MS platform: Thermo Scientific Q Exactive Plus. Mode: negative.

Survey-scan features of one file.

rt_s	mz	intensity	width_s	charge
781	576.2289	8.3e4	3	-
781	796.5608	7.1e4	75	1
781	313.2399	6.6e5	3	1
781	520.3665	5.0e5	2	1
781	723.3837	4.7e5	3	1
781	609.1355	2.2e5	5	-
781	498.3452	1.9e5	2	-
781	471.3263	1.5e5	2	-
781	575.1106	1.0e5	5	-
782	656.1687	5.9e5	3	1
782	469.1097	4.4e5	2	1
782	404.2492	3.4e5	4	1
782	634.1481	3.3e5	3	1
782	428.3033	1.3e5	2	-
782	703.1361	1.1e5	4	1
782	685.1457	1.0e5	3	-
782	607.1291	8.9e4	3	-
782	486.0998	8.7e4	2	-
782	369.2661	7.3e4	4	-
783	551.1300	9.1e4	5	-
783	371.2930	2.4e5	3	1
783	269.2135	2.0e5	3	-
783	737.1608	1.3e5	5	1
784	455.2434	2.2e5	5	1
784	763.1761	1.6e5	4	1
784	422.2696	1.0e5	4	-
784	141.9603	7.1e4	68	-
785	409.3453	4.2e5	3	1
785	635.1284	1.6e5	6	-
785	383.2433	1.4e5	3	1
785	309.2086	1.3e5	4	1
785	400.2721	1.1e5	3	-
785	592.1564	4.9e5	3	1
785	229.1456	3.6e5	2	-
785	570.1355	2.6e5	3	1
785	555.3019	2.3e5	3	1
785	467.3393	1.5e5	3	-
785	621.1331	8.1e4	2	-
786	681.1706	7.2e5	3	1
786	720.1818	3.4e5	3	1
786	435.2771	3.1e5	3	1
786	698.1610	2.2e5	3	-
786	313.0801	2.0e5	2	-
786	933.2470	9.6e4	2	1
787	476.2803	2.5e5	4	1
787	519.1320	1.7e5	2	1
787	273.1543	9.5e4	2	-
787	639.1234	8.9e4	4	1
787	572.1334	7.7e5	3	1
787	444.3348	5.8e5	3	1
787	258.9170	2.0e5	67	-
787	255.2340	1.7e5	3	-
787	253.9382	1.1e5	50	-
787	827.1906	9.2e4	4	1
787	801.1962	9.0e4	10	-
787	512.3238	7.9e4	3	-
787	402.1950	7.2e4	4	-
788	550.1127	4.9e5	3	-
788	185.9504	2.7e5	68	-
788	192.9297	1.6e5	69	-
788	326.9048	1.6e5	52	-
788	229.9405	8.6e4	67	-
788	299.9204	8.3e4	33	-
789	699.1403	1.6e5	5	1
789	699.3834	1.3e5	4	1
789	483.2708	8.2e5	3	1
789	392.2645	5.0e5	3	1
789	522.2818	3.2e5	3	1
789	229.1818	2.1e5	3	-
789	478.2788	1.9e5	3	1
789	535.3121	1.9e5	6	1
789	784.2167	1.7e5	3	-
789	515.2082	1.7e5	3	-
789	551.2584	1.7e5	3	-
789	443.3507	1.6e5	3	1
789	500.2995	1.3e5	2	-
789	500.2614	1.2e5	3	-
789	339.2554	9.3e4	3	-
789	977.2561	9.2e4	3	-
789	590.2693	8.0e4	3	-
789	469.2023	7.5e4	3	-
789	451.2597	7.5e4	2	-
790	656.1687	5.4e5	3	1
790	575.1217	5.1e5	3	1
790	634.1480	3.2e5	3	1
790	422.2694	1.3e5	3	-
790	762.1950	1.1e5	3	-
790	467.3026	7.5e4	3	-
790	615.1421	7.2e4	4	-
791	452.2799	1.9e5	3	-
791	509.2983	8.8e4	2	-
791	400.3086	9.7e4	3	-
792	614.1254	6.7e5	3	1
792	470.3507	3.7e5	3	1
792	665.1228	1.4e5	2	-
792	763.1750	1.4e5	4	1
792	333.1368	1.3e5	5	1
792	277.1457	1.3e5	3	-
792	587.1064	1.1e5	2	-
792	372.1479	7.9e4	5	-
792	241.1821	2.6e5	3	-
792	520.3666	2.3e5	4	1
792	447.3135	1.4e5	3	-
792	281.2497	1.2e5	3	1
793	347.2243	9.5e5	3	1
793	464.1617	3.0e5	3	1
793	425.1508	2.4e5	3	1
793	361.1344	1.5e5	3	-
793	407.1401	1.2e5	3	-
793	379.1451	8.6e4	3	-
793	567.2994	7.2e4	5	-
794	681.1704	7.9e5	6	1
794	720.1816	3.6e5	5	1
794	698.1608	2.4e5	6	1
794	517.3170	2.3e5	3	1
794	311.2242	1.6e5	4	-
794	534.3457	1.5e5	3	-
794	371.2566	7.1e4	3	-
795	363.2167	1.8e5	3	-
795	419.2818	1.3e5	3	-
795	358.2614	1.3e5	3	-
795	827.1884	8.7e4	5	1
796	700.1586	8.5e5	3	1
796	699.3833	8.2e5	3	1
796	678.1377	4.6e5	3	-
796	738.3944	1.1e5	3	-
796	651.1189	8.6e4	3	-
796	270.2088	7.2e4	7	-
796	297.1541	7.5e5	14	1
796	356.2822	3.0e5	2	-
796	550.1127	1.7e5	6	-
796	370.2978	1.7e5	3	-
797	784.2168	2.1e5	6	1
797	762.1952	1.4e5	6	1
797	538.1809	7.0e4	2	-
798	520.2677	1.9e5	3	-
798	385.2724	1.9e5	3	-
798	759.5358	1.6e5	7	1
798	533.1468	1.5e5	2	-
798	462.3245	8.1e4	2	-
799	764.1937	5.1e5	2	1
799	742.1505	2.4e5	2	-
799	497.2963	1.3e5	6	1
799	745.1831	4.3e5	6	1
799	407.2041	4.0e5	3	1
799	809.2191	3.7e5	5	1
799	371.1539	2.9e5	3	1
799	572.1332	2.6e5	3	1
799	317.2343	2.5e5	3	-
799	313.2397	1.9e5	5	1
799	446.2150	1.4e5	3	-
799	423.2979	8.2e4	3	-
799	356.2456	7.9e4	5	-
799	419.1599	7.9e4	3	-
799	307.2057	7.4e4	2	-
800	614.1247	7.8e5	3	1
800	540.3325	3.9e5	3	1
800	848.2560	1.7e5	5	1
800	587.1058	1.5e5	2	1
800	315.2550	1.3e5	3	-
800	826.2098	1.2e5	5	-
800	810.5767	9.5e4	96	-
800	291.1976	1.5e5	2	-
800	465.3238	1.2e5	3	1
800	471.3820	8.9e4	3	-
800	358.2612	8.2e4	3	-
800	510.3928	7.0e4	3	-
801	789.1958	4.6e5	3	-
801	828.2081	2.5e5	3	1
801	267.1978	2.2e5	3	-
801	296.2324	1.6e5	3	-
801	806.1866	1.4e5	3	-
801	363.2167	7.8e4	3	-
802	496.2700	2.8e5	3	1
802	479.3398	1.5e5	16	-
802	173.9269	1.4e5	43	-
802	665.1224	1.1e5	4	-
803	378.2335	3.8e5	4	1
803	520.3662	9.8e4	3	1
803	678.1375	8.0e5	4	1
803	84.0081	2.2e5	12	-
803	853.2350	2.0e5	2	1
803	651.1186	1.5e5	4	1
803	571.1414	1.4e5	2	-
803	892.2484	1.1e5	2	1
803	588.1317	1.1e5	2	-
803	581.0157	1.9e5	2	1
803	870.2264	8.4e4	2	1
804	212.9380	1.4e5	14	-
804	873.2589	1.3e5	6	-
804	411.3606	8.1e4	2	-
804	529.3032	8.1e4	3	1
804	497.2860	5.4e5	3	1
804	221.1555	2.9e5	2	1
804	536.2972	2.4e5	3	1
804	368.2819	1.3e5	2	-
804	565.2735	1.3e5	3	1
804	492.2944	9.6e4	3	1
804	529.2239	9.0e4	3	1
804	912.2719	8.3e4	5	1
